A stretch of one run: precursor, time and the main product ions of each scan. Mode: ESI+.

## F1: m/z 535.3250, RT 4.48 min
243.103 : 54; 257.162 : 54; 281.127 : 60; 289.190 : 88; 294.220 : 82; 300.210 : 85; 314.137 : 54; 348.159 : 67; 370.119 : 64; 419.207 : 61; 429.176 : 91; 435.241 : 69; 517.152 : 55; 518.240 : 100

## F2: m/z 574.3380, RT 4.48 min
124.080 : 46; 130.059 : 72; 152.073 : 45; 261.110 : 55; 310.163 : 50; 311.187 : 81; 363.212 : 45; 377.216 : 54; 457.200 : 49; 467.751 : 76; 531.264 : 100; 534.194 : 49; 556.231 : 45; 556.281 : 87

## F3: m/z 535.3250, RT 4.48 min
152.076 : 100; 225.051 : 48; 338.256 : 38; 400.236 : 46; 412.233 : 35; 413.496 : 38; 424.279 : 36; 424.327 : 57; 440.242 : 35; 470.953 : 95; 476.519 : 39; 489.246 : 39; 517.187 : 50; 518.331 : 35

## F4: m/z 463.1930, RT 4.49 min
103.058 : 11; 141.105 : 8; 243.100 : 9; 256.790 : 14; 280.137 : 14; 301.073 : 100; 319.179 : 14; 346.131 : 10; 347.166 : 9; 390.140 : 11; 401.223 : 9; 405.175 : 14; 435.313 : 9; 463.191 : 79

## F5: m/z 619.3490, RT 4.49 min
84.045 : 38; 143.110 : 42; 168.078 : 36; 184.076 : 72; 195.118 : 83; 221.169 : 40; 234.077 : 61; 294.142 : 70; 339.181 : 100; 430.305 : 45; 454.238 : 39; 487.245 : 53; 520.350 : 43; 572.287 : 87

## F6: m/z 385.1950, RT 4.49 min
114.093 : 77; 120.071 : 85; 123.083 : 69; 123.095 : 81; 128.081 : 74; 155.119 : 71; 167.126 : 82; 189.096 : 57; 195.090 : 100; 206.121 : 84; 239.187 : 66; 257.002 : 58; 367.195 : 62; 368.188 : 62

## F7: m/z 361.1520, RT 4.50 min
127.112 : 46; 134.109 : 44; 146.104 : 41; 193.126 : 45; 197.082 : 94; 199.126 : 40; 244.095 : 36; 262.146 : 68; 262.175 : 39; 275.145 : 52; 280.156 : 78; 280.188 : 37; 295.149 : 36; 318.189 : 100

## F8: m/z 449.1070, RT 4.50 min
169.155 : 6; 189.087 : 6; 207.061 : 7; 208.133 : 5; 238.147 : 5; 245.073 : 6; 285.164 : 6; 287.064 : 6; 389.215 : 7; 389.249 : 10; 391.195 : 100; 392.186 : 6; 392.203 : 24; 432.196 : 8

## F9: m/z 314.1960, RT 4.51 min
114.090 : 23; 123.077 : 18; 133.098 : 9; 133.109 : 9; 154.121 : 34; 154.132 : 16; 168.139 : 10; 172.134 : 100; 189.048 : 12; 213.138 : 11; 215.119 : 8; 227.109 : 11; 254.209 : 22; 266.149 : 12

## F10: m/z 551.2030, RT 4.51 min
97.077 : 61; 115.053 : 60; 136.075 : 53; 237.119 : 87; 270.152 : 49; 282.058 : 100; 284.078 : 89; 357.147 : 47; 358.160 : 56; 379.127 : 46; 380.184 : 50; 459.314 : 78; 507.250 : 48; 534.278 : 72

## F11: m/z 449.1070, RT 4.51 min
149.095 : 16; 316.159 : 31; 320.125 : 15; 350.141 : 18; 391.187 : 99; 391.205 : 100; 392.199 : 19; 403.199 : 15; 409.156 : 16; 431.257 : 32; 432.191 : 13; 432.239 : 16; 432.269 : 21; 434.141 : 18

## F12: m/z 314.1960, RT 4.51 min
109.099 : 11; 114.093 : 19; 140.105 : 10; 149.049 : 11; 154.125 : 62; 169.070 : 11; 172.135 : 100; 173.137 : 10; 232.157 : 10; 232.167 : 11; 233.059 : 10; 233.069 : 12; 254.211 : 45; 277.094 : 12

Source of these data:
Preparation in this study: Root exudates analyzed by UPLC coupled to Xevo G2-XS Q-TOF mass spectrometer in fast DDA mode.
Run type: pooled QC
Project: CoverCrop RootExudates LCMS/MS DDA
